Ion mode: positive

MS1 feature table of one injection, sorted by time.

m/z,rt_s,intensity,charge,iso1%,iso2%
450.420,815,4.1e0,-,-,-
108.023,815,3.0e0,-,-,-
114.976,816,4.1e0,-,-,-
182.970,816,3.4e1,-,-,-
115.969,816,2.6e1,-,-,-
156.995,816,9.8e0,-,-,-
167.984,816,6.1e0,-,-,-
313.905,817,1.2e1,-,-,-
126.963,817,6.1e0,-,-,-
142.992,818,1.8e1,-,-,-
137.965,818,1.1e1,-,-,-
241.888,819,1.8e1,-,-,-
142.997,819,1.2e1,-,-,-
102.131,819,6.1e0,-,-,-
483.274,820,1.9e1,-,-,-
112.521,820,2.7e1,-,-,-
201.006,820,1.0e1,-,-,-
790.573,820,9.1e0,-,-,-
182.967,821,4.2e1,-,-,-
465.262,821,4.1e1,1,23,-
110.974,821,4.1e0,-,-,-
165.993,822,1.4e1,-,-,-
101.010,822,9.1e0,-,-,-
505.239,823,2.0e1,-,-,-
149.030,823,4.1e0,-,-,-
746.560,823,1.1e1,-,-,-
156.997,823,1.0e1,-,-,-
114.014,823,9.1e0,-,-,-
539.183,824,1.9e1,-,-,-
144.989,824,1.4e1,-,-,-
125.977,824,8.1e0,-,-,-
660.666,824,5.1e0,-,-,-
114.019,825,1.0e1,-,-,-
115.965,826,2.3e1,-,-,-
154.969,826,1.2e1,-,-,-
102.093,826,8.8e0,-,-,-
140.959,826,8.7e0,-,-,-
128.954,826,6.1e0,-,-,-
223.995,827,2.4e1,-,-,-
100.015,827,2.0e1,-,-,-
245.887,827,2.1e1,-,-,-
564.537,828,5.1e0,-,-,-
195.996,828,4.9e0,-,-,-
258.916,828,9.9e0,-,-,-
101.508,828,9.1e0,-,-,-
707.469,828,6.1e0,-,-,-
182.965,829,3.8e1,-,-,-
183.973,829,7.4e0,-,-,-
161.977,829,6.1e0,-,-,-
113.965,829,1.7e1,-,-,-
165.989,829,1.5e1,-,-,-
256.918,831,1.2e1,-,-,-
747.573,831,7.1e0,-,-,-
101.074,832,1.8e1,-,-,-
114.021,832,1.3e1,-,-,-
284.918,832,2.5e1,-,-,-
101.510,832,1.6e1,-,-,-
526.450,832,1.2e1,-,-,-
450.410,832,6.1e0,-,-,-
145.961,833,2.6e1,-,-,-
241.893,833,2.3e1,-,-,-
144.982,833,1.4e1,-,-,-
185.999,833,5.1e0,-,-,-
186.982,834,3.2e1,-,-,-
115.970,834,3.0e1,-,-,-
100.013,834,2.3e1,-,-,-
143.000,834,1.7e1,-,-,-
570.468,834,1.1e1,-,-,-
100.961,835,7.1e0,-,-,-
102.508,835,7.1e0,-,-,-
752.507,835,6.1e0,-,-,-
101.014,835,1.0e1,-,-,-
158.967,835,1.0e1,-,-,-
258.911,835,5.1e0,-,-,-
185.988,836,1.1e1,-,-,-
112.519,837,3.7e1,-,-,-
245.883,838,1.9e1,-,-,-
113.971,839,1.5e1,-,-,-
101.075,839,2.1e1,-,-,-
619.444,839,1.1e1,-,-,-
101.508,839,1.0e1,-,-,-
165.993,840,2.0e1,-,-,-
161.980,840,5.1e0,-,-,-
154.968,840,1.1e1,-,-,-
125.969,841,1.3e1,-,-,-
186.987,841,3.0e1,-,-,-
153.963,841,7.1e0,-,-,-
110.021,842,1.6e1,-,-,-
178.997,842,9.1e0,-,-,-
576.526,842,7.1e0,-,-,-
124.964,842,7.1e0,-,-,-
185.987,842,1.1e1,-,-,-
284.915,843,1.7e1,-,-,-
156.995,843,1.3e1,-,-,-
117.959,843,8.2e0,-,-,-
584.494,843,7.1e0,-,-,-
354.941,843,5.1e0,-,-,-
450.430,843,1.0e1,-,-,-
258.918,844,8.1e0,-,-,-
144.978,845,1.3e1,-,-,-
101.511,845,1.1e1,-,-,-
602.573,845,5.1e0,-,-,-
544.472,845,3.0e0,-,-,-
165.990,845,1.6e1,-,-,-
337.288,845,8.1e0,-,-,-
564.545,845,7.1e0,-,-,-
126.971,845,5.1e0,-,-,-
112.521,846,3.0e1,-,-,-
145.957,846,2.9e1,-,-,-
154.995,846,8.1e0,-,-,-
115.970,847,2.7e1,-,-,-
466.266,847,1.6e1,-,-,-
438.404,847,7.1e0,-,-,-
621.617,847,5.6e0,-,-,-
337.279,847,7.1e0,-,-,-
245.889,848,2.3e1,-,-,-
110.021,848,1.8e1,-,-,-
215.892,848,6.1e0,-,-,-
400.316,848,4.1e0,-,-,-
138.979,848,1.8e1,-,-,-
526.446,849,1.1e1,-,-,-
142.995,849,1.6e1,-,-,-
391.821,849,5.6e0,-,-,-
541.191,850,1.5e1,-,-,-
114.014,850,9.1e0,-,-,-
125.970,850,9.1e0,-,-,-
548.503,850,6.1e0,-,-,-
102.508,850,5.1e0,-,-,-
747.556,850,5.1e0,-,-,-
140.959,850,1.1e1,-,-,-
505.263,851,1.6e1,-,-,-
422.387,851,1.3e1,-,-,-
149.027,851,7.1e0,-,-,-
128.959,851,7.1e0,-,-,-
156.999,852,1.3e1,-,-,-
246.886,852,5.1e0,-,-,-
223.992,852,2.4e1,-,-,-
245.886,852,2.1e1,-,-,-
552.561,852,7.1e0,-,-,-
241.890,853,1.9e1,-,-,-
245.886,853,2.1e1,-,-,-
166.007,853,9.1e0,-,-,-
505.251,854,1.9e1,-,-,-
570.447,854,1.8e1,-,-,-
101.068,854,1.7e1,-,-,-
102.128,854,1.1e1,-,-,-
639.156,854,8.5e0,-,-,-
391.808,854,5.1e0,-,-,-
140.998,855,4.2e1,-,-,-
102.094,855,9.8e0,-,-,-
154.975,855,8.8e0,-,-,-
553.551,855,6.1e0,-,-,-
448.257,856,1.8e1,-,-,-
215.884,856,5.1e0,-,-,-
102.508,856,3.0e0,-,-,-
145.957,857,3.5e1,-,-,-
490.449,857,7.8e0,-,-,-
492.460,857,1.1e1,-,-,-
102.132,857,1.0e1,-,-,-
496.497,857,1.0e1,-,-,-
154.986,857,8.1e0,-,-,-
180.006,857,5.1e0,-,-,-
145.962,858,2.1e1,-,-,-
137.970,858,9.1e0,-,-,-
534.521,858,5.7e0,-,-,-
187.989,858,3.8e0,-,-,-
684.634,858,4.1e0,-,-,-
115.968,859,2.9e1,-,-,-
241.887,859,1.9e1,-,-,-
113.966,859,1.1e1,-,-,-
149.029,859,7.1e0,-,-,-
141.985,860,4.1e1,-,-,-
466.272,860,2.3e1,-,-,-
115.965,860,2.5e1,-,-,-
165.990,860,1.5e1,-,-,-
154.969,860,1.2e1,-,-,-
161.969,860,8.1e0,-,-,-
526.542,860,8.1e0,-,-,-
619.566,860,5.7e0,-,-,-
274.876,860,5.1e0,-,-,-
443.326,861,1.6e1,-,-,-
510.432,861,1.3e1,-,-,-
438.394,861,1.0e1,-,-,-
470.478,862,4.1e0,-,-,-
270.097,862,1.3e1,-,-,-
144.991,862,1.1e1,-,-,-
110.018,863,1.9e1,-,-,-
449.263,863,1.0e1,-,-,-
186.985,863,3.0e1,-,-,-
156.993,863,1.3e1,-,-,-
338.348,863,9.1e0,-,-,-
110.523,863,4.1e0,-,-,-
241.885,864,2.3e1,-,-,-
187.997,864,6.1e0,-,-,-
101.967,864,6.1e0,-,-,-
114.019,865,7.1e0,-,-,-
746.557,865,5.1e0,-,-,-
494.454,865,1.0e1,-,-,-
113.521,865,6.1e0,-,-,-
311.266,866,2.9e1,-,-,-
